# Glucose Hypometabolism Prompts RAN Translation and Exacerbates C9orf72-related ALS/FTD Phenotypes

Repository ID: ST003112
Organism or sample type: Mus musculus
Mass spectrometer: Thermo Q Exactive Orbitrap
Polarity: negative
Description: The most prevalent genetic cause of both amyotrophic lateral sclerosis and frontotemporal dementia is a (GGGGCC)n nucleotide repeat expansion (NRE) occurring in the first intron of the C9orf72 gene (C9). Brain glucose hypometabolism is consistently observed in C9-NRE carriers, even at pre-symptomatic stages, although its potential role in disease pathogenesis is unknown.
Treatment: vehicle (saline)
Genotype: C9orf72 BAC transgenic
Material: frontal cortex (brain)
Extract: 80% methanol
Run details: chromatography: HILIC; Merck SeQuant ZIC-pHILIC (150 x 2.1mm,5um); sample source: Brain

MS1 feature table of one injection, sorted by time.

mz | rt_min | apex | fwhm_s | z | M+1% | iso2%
315.927 | 9.91 | 2.2e4 | 11 | - | - | -
389.985 | 9.91 | 1.8e4 | 5 | - | - | -
315.093 | 9.94 | 7.9e4 | 9 | - | - | -
305.011 | 9.94 | 7.8e4 | 12 | - | - | -
72.993 | 9.94 | 7.2e4 | 123 | - | - | -
294.068 | 9.94 | 5.6e4 | 14 | - | - | -
307.114 | 9.94 | 4.9e4 | 20 | - | - | -
163.040 | 9.94 | 4.1e4 | 124 | - | - | -
295.102 | 9.94 | 2.5e4 | 12 | - | - | -
223.082 | 9.94 | 2.3e4 | 32 | - | - | -
141.023 | 9.94 | 2.0e4 | 23 | - | - | -
250.057 | 9.94 | 1.9e4 | 10 | - | - | -
250.021 | 9.94 | 1.9e4 | 12 | - | - | -
172.992 | 9.94 | 1.5e4 | 16 | - | - | -
187.109 | 9.96 | 4.0e4 | 11 | - | - | -
159.041 | 9.96 | 2.7e4 | 12 | - | - | -
326.073 | 9.96 | 2.0e4 | 7 | - | - | -
175.044 | 9.96 | 2.0e4 | 15 | - | - | -
323.072 | 9.96 | 1.9e4 | 7 | - | - | -
178.051 | 9.96 | 1.8e4 | 16 | - | - | -
334.991 | 9.98 | 1.2e5 | 11 | - | - | -
200.054 | 9.98 | 9.0e4 | 14 | - | - | -
310.992 | 9.98 | 6.8e4 | 10 | - | - | -
464.949 | 9.98 | 4.5e4 | 10 | - | - | -
234.047 | 9.98 | 2.7e4 | 15 | - | - | -
282.057 | 9.98 | 2.2e4 | 5 | - | - | -
316.980 | 10.00 | 1.3e5 | 11 | - | - | -
239.003 | 10.00 | 1.1e5 | 11 | - | - | -
309.994 | 10.00 | 6.7e4 | 11 | - | - | -
182.997 | 10.00 | 6.2e4 | 22 | - | - | -
236.065 | 10.00 | 4.4e4 | 11 | - | - | -
315.984 | 10.00 | 3.6e4 | 10 | - | - | -
394.958 | 10.00 | 3.5e4 | 9 | - | - | -
300.039 | 10.00 | 3.2e4 | 32 | - | - | -
238.007 | 10.00 | 3.1e4 | 11 | - | - | -
406.902 | 10.00 | 3.1e4 | 30 | - | - | -
333.995 | 10.00 | 3.1e4 | 12 | - | - | -
158.046 | 10.00 | 3.0e4 | 14 | - | - | -
202.083 | 10.00 | 2.2e4 | 6 | - | - | -
223.020 | 10.02 | 8.2e4 | 12 | - | - | -
135.025 | 10.02 | 5.9e4 | 10 | - | - | -
276.931 | 10.02 | 4.1e4 | 19 | - | - | -
382.996 | 10.02 | 3.8e4 | 19 | - | - | -
154.995 | 10.02 | 1.9e4 | 19 | - | - | -
118.041 | 10.02 | 1.9e4 | 14 | - | - | -
141.092 | 10.02 | 1.5e4 | 16 | - | - | -
122.025 | 10.04 | 1.5e5 | 9 | - | - | -
234.976 | 10.04 | 5.2e4 | 17 | - | - | -
328.963 | 10.04 | 4.8e4 | 12 | - | - | -
119.030 | 10.04 | 3.6e4 | 38 | - | - | -
234.921 | 10.04 | 3.4e4 | 15 | - | - | -
254.961 | 10.04 | 3.2e4 | 11 | - | - | -
154.018 | 10.04 | 2.9e4 | 8 | - | - | -
181.009 | 10.04 | 2.9e4 | 11 | - | - | -
311.901 | 10.04 | 2.4e4 | 10 | - | - | -
305.022 | 10.04 | 2.3e4 | 9 | - | - | -
346.974 | 10.04 | 1.9e4 | 10 | - | - | -
95.980 | 10.04 | 1.9e4 | 59 | - | - | -
112.023 | 10.04 | 1.9e4 | 23 | - | - | -
155.947 | 10.04 | 1.8e4 | 9 | - | - | -
352.104 | 10.04 | 1.7e4 | 8 | - | - | -
154.947 | 10.06 | 1.5e5 | 25 | - | - | -
174.954 | 10.06 | 1.4e5 | 22 | - | - | -
310.902 | 10.06 | 1.2e5 | 14 | - | - | -
292.946 | 10.06 | 9.3e4 | 15 | - | - | -
440.946 | 10.06 | 8.3e4 | 14 | - | - | -
442.962 | 10.06 | 8.3e4 | 14 | 1 | 26 | -
383.046 | 10.06 | 8.2e4 | 22 | - | - | -
191.067 | 10.06 | 7.5e4 | 12 | - | - | -
336.898 | 10.06 | 6.6e4 | 14 | 1 | 25 | -
281.977 | 10.06 | 6.6e4 | 9 | - | - | -
381.031 | 10.06 | 6.4e4 | 19 | - | - | -
233.978 | 10.06 | 6.2e4 | 20 | - | - | -
292.891 | 10.06 | 4.9e4 | 14 | - | - | -
167.013 | 10.06 | 4.1e4 | 10 | - | - | -
258.921 | 10.06 | 3.7e4 | 19 | - | - | -
365.036 | 10.06 | 3.3e4 | 26 | - | - | -
287.911 | 10.06 | 3.0e4 | 16 | - | - | -
273.883 | 10.06 | 3.0e4 | 15 | - | - | -
364.889 | 10.06 | 2.8e4 | 11 | - | - | -
243.062 | 10.06 | 2.8e4 | 10 | - | - | -
299.006 | 10.06 | 2.7e4 | 10 | - | - | -
119.031 | 10.06 | 2.7e4 | 9 | - | - | -
370.868 | 10.06 | 2.7e4 | 12 | - | - | -
340.923 | 10.06 | 2.5e4 | 9 | - | - | -
246.958 | 10.06 | 2.3e4 | 19 | - | - | -
284.974 | 10.06 | 1.8e4 | 12 | - | - | -
312.899 | 10.06 | 1.7e4 | 5 | - | - | -
286.912 | 10.08 | 1.7e5 | 17 | - | - | -
272.883 | 10.08 | 1.4e5 | 17 | - | - | -
161.009 | 10.08 | 1.3e5 | 24 | - | - | -
108.012 | 10.08 | 1.0e5 | 10 | - | - | -
419.008 | 10.08 | 8.6e4 | 9 | - | - | -
496.985 | 10.08 | 8.4e4 | 8 | - | - | -
195.906 | 10.08 | 7.3e4 | 23 | - | - | -
288.909 | 10.08 | 6.5e4 | 20 | - | - | -
233.924 | 10.08 | 5.4e4 | 17 | - | - | -
125.900 | 10.08 | 5.4e4 | 32 | - | - | -
362.969 | 10.08 | 3.7e4 | 15 | - | - | -
350.860 | 10.08 | 3.4e4 | 12 | - | - | -
